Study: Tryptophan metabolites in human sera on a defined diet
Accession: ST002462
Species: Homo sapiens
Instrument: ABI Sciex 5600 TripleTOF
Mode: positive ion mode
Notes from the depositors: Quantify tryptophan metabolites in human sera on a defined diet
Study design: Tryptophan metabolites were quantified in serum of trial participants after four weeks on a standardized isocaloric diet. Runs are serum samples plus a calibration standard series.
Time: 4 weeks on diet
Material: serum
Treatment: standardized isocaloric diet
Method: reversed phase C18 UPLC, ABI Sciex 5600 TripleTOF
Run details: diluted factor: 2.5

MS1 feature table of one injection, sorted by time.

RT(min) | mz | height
5.56 | 107.095 | 6.7e2
5.56 | 171.116 | 2.4e2
5.56 | 79.060 | 1.7e2
5.56 | 116.118 | 1.3e2
5.56 | 223.090 | 1.3e2
5.56 | 133.042 | 1.3e2
5.56 | 74.943 | 1.0e2
5.56 | 111.129 | 1.0e2
5.56 | 180.085 | 8.8e1
5.60 | 125.108 | 1.1e3
5.60 | 303.178 | 1.2e2
5.60 | 235.123 | 6.9e1
5.64 | 220.205 | 2.5e2
5.64 | 149.075 | 1.6e2
5.64 | 131.964 | 9.2e1
5.64 | 151.938 | 8.9e1
5.64 | 169.141 | 6.8e1
5.68 | 114.982 | 3.8e2
5.68 | 176.991 | 7.1e1
5.68 | 212.120 | 5.8e1
5.68 | 257.170 | 5.5e1
5.71 | 141.002 | 3.8e2
5.71 | 262.891 | 3.3e2
5.71 | 225.137 | 2.7e2
5.71 | 267.152 | 2.5e2
5.71 | 221.179 | 2.1e2
5.71 | 215.995 | 2.1e2
5.71 | 209.143 | 2.0e2
5.71 | 135.958 | 1.8e2
5.71 | 144.976 | 1.7e2
5.71 | 143.050 | 1.7e2
5.71 | 172.008 | 1.5e2
5.71 | 185.007 | 1.4e2
5.71 | 118.950 | 1.3e2
5.71 | 171.166 | 1.1e2
5.71 | 178.141 | 1.1e2
5.71 | 239.265 | 1.0e2
5.71 | 104.965 | 9.8e1
5.71 | 100.121 | 8.6e1
5.71 | 143.097 | 8.6e1
5.71 | 88.082 | 8.6e1
5.71 | 148.949 | 8.2e1
5.71 | 181.952 | 7.8e1
5.71 | 109.074 | 7.5e1
5.71 | 122.073 | 7.4e1
5.71 | 183.099 | 5.8e1
5.75 | 211.168 | 8.7e2
5.75 | 191.089 | 1.0e2
5.75 | 127.087 | 1.0e2
5.79 | 239.117 | 4.3e2
5.79 | 139.125 | 2.6e2
5.79 | 209.962 | 2.4e2
5.79 | 199.119 | 2.2e2
5.79 | 129.982 | 2.0e2
5.79 | 155.097 | 1.9e2
5.79 | 128.083 | 1.7e2
5.79 | 174.131 | 1.5e2
5.79 | 113.044 | 1.3e2
5.79 | 168.084 | 1.1e2
5.79 | 358.246 | 1.1e2
5.79 | 147.058 | 1.0e2
5.79 | 227.123 | 9.3e1
5.79 | 199.078 | 8.6e1
5.79 | 125.070 | 6.4e1
5.79 | 213.946 | 6.2e1
5.79 | 84.952 | 5.3e1
5.83 | 56.968 | 1.7e2
5.83 | 56.053 | 1.4e2
5.83 | 148.111 | 5.2e1
5.87 | 151.091 | 8.1e2
5.87 | 183.123 | 7.4e2
5.87 | 205.109 | 3.8e2
5.87 | 123.092 | 3.0e2
5.87 | 272.068 | 2.2e2
5.87 | 300.184 | 2.0e2
5.87 | 193.106 | 1.6e2
5.87 | 225.985 | 1.4e2
5.87 | 182.104 | 1.3e2
5.87 | 237.139 | 1.0e2
5.87 | 217.885 | 9.7e1
5.87 | 141.997 | 7.8e1
5.91 | 333.231 | 5.2e2
5.94 | 176.088 | 6.5e2
5.94 | 194.105 | 4.6e2
5.94 | 105.078 | 3.4e2
5.94 | 173.097 | 3.1e2
5.94 | 167.123 | 3.0e2
5.94 | 301.177 | 2.9e2
5.94 | 107.959 | 2.1e2
5.94 | 234.116 | 1.9e2
5.94 | 160.981 | 1.9e2
5.94 | 125.998 | 1.9e2
5.94 | 135.057 | 1.6e2
5.94 | 132.975 | 1.6e2
5.94 | 201.031 | 1.4e2
5.94 | 105.965 | 1.4e2
5.94 | 179.087 | 1.3e2
5.94 | 82.020 | 1.2e2
5.94 | 221.177 | 1.0e2
5.94 | 109.074 | 8.8e1
